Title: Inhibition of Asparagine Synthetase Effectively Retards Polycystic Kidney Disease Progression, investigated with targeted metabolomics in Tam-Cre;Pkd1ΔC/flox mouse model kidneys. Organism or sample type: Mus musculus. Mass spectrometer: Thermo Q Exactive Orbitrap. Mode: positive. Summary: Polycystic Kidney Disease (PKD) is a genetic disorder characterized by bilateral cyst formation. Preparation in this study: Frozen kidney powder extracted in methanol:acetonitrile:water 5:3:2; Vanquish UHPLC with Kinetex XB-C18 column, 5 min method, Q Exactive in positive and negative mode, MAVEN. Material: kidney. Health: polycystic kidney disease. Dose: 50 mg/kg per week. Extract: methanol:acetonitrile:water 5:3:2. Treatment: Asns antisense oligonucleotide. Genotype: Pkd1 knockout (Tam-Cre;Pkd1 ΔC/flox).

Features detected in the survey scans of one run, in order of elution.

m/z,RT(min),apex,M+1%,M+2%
615.957,2.20,1.0e5,-,-
153.127,2.20,7.0e4,-,-
90.008,2.20,8.3e4,-,-
349.295,2.20,6.8e4,-,-
284.168,2.20,6.2e4,-,-
256.227,2.21,1.4e5,-,-
371.327,2.21,9.8e5,25,-
212.201,2.21,2.4e5,-,-
540.411,2.21,6.7e4,-,-
588.432,2.21,6.5e4,-,-
286.310,2.22,3.6e5,15,-
191.143,2.22,2.2e5,-,-
615.455,2.22,1.6e5,-,-
442.748,2.22,1.3e5,-,-
281.295,2.22,1.2e5,-,-
544.406,2.22,8.4e4,-,-
373.257,2.22,5.7e4,-,-
854.570,2.22,2.7e5,-,-
496.384,2.22,7.5e4,-,-
162.076,2.22,7.1e4,-,-
718.530,2.22,6.7e4,-,-
617.933,2.22,6.4e4,78,-
853.555,2.22,6.1e4,-,-
766.573,2.22,5.8e4,-,-
456.353,2.23,1.1e5,-,-
500.379,2.23,1.1e5,-,-
408.332,2.23,9.3e4,-,-
452.358,2.23,8.4e4,-,-
367.332,2.23,8.3e4,-,-
235.133,2.23,7.0e4,-,-
364.306,2.23,5.8e4,-,-
183.080,2.23,1.1e5,-,-
212.616,2.24,1.3e5,-,-
209.154,2.24,1.2e5,-,-
412.327,2.24,1.2e5,-,-
302.233,2.24,7.9e4,-,-
307.188,2.24,7.7e4,-,-
223.169,2.24,6.1e4,-,-
219.095,2.24,4.2e5,-,-
111.522,2.24,1.7e5,-,-
368.301,2.24,1.0e5,-,-
307.248,2.24,9.5e4,-,-
91.505,2.24,5.3e4,-,-
89.507,2.25,1.5e6,-,-
444.368,2.25,3.4e5,28,-
410.732,2.25,2.8e5,51,-
329.230,2.25,8.4e4,-,-
595.920,2.25,7.7e4,77,-
324.274,2.25,7.6e4,-,-
408.257,2.25,7.0e4,-,-
205.159,2.25,5.6e4,-,-
230.212,2.25,5.5e4,-,-
772.528,2.25,2.0e5,45,-
776.559,2.25,1.9e5,51,-
281.247,2.25,1.8e5,-,-
205.017,2.25,1.7e5,-,-
290.610,2.25,1.3e5,-,-
674.505,2.25,9.0e4,-,-
77.999,2.25,8.9e4,-,-
319.227,2.25,8.5e4,-,-
285.205,2.25,7.9e4,-,-
548.275,2.25,7.2e4,-,-
193.122,2.25,5.0e5,-,-
789.526,2.25,4.0e5,-,-
299.258,2.25,2.6e5,-,-
397.724,2.25,2.2e5,55,-
90.008,2.25,8.6e4,-,-
112.519,2.25,7.7e4,-,-
274.184,2.26,2.0e5,-,-
476.373,2.26,1.9e5,39,-
675.419,2.26,9.9e4,-,-
357.279,2.26,7.3e4,-,-
443.250,2.26,5.6e4,-,-
182.009,2.26,6.5e5,-,-
653.406,2.26,1.1e5,80,-
149.060,2.26,9.7e4,-,-
199.169,2.26,7.2e4,-,-
184.005,2.26,6.8e4,-,-
164.101,2.26,6.1e4,-,-
213.142,2.26,5.3e4,-,-
244.227,2.27,6.6e5,16,-
402.358,2.27,4.0e5,25,-
631.393,2.27,2.3e5,48,-
537.379,2.27,1.0e5,-,-
468.390,2.27,6.7e4,-,-
512.416,2.27,6.5e4,-,-
204.124,2.27,6.0e4,-,-
114.091,2.27,5.5e4,-,-
788.523,2.27,7.8e5,-,-
609.380,2.27,3.5e5,88,-
611.857,2.27,2.1e5,38,-
466.329,2.27,2.0e5,25,-
206.096,2.27,1.9e5,-,-
515.366,2.27,1.8e5,75,-
332.316,2.27,1.6e5,-,-
696.802,2.27,1.2e5,64,-
682.460,2.27,8.6e4,-,-
424.363,2.27,7.8e4,-,-
68.994,2.27,7.5e4,-,-
112.520,2.27,6.2e4,-,-
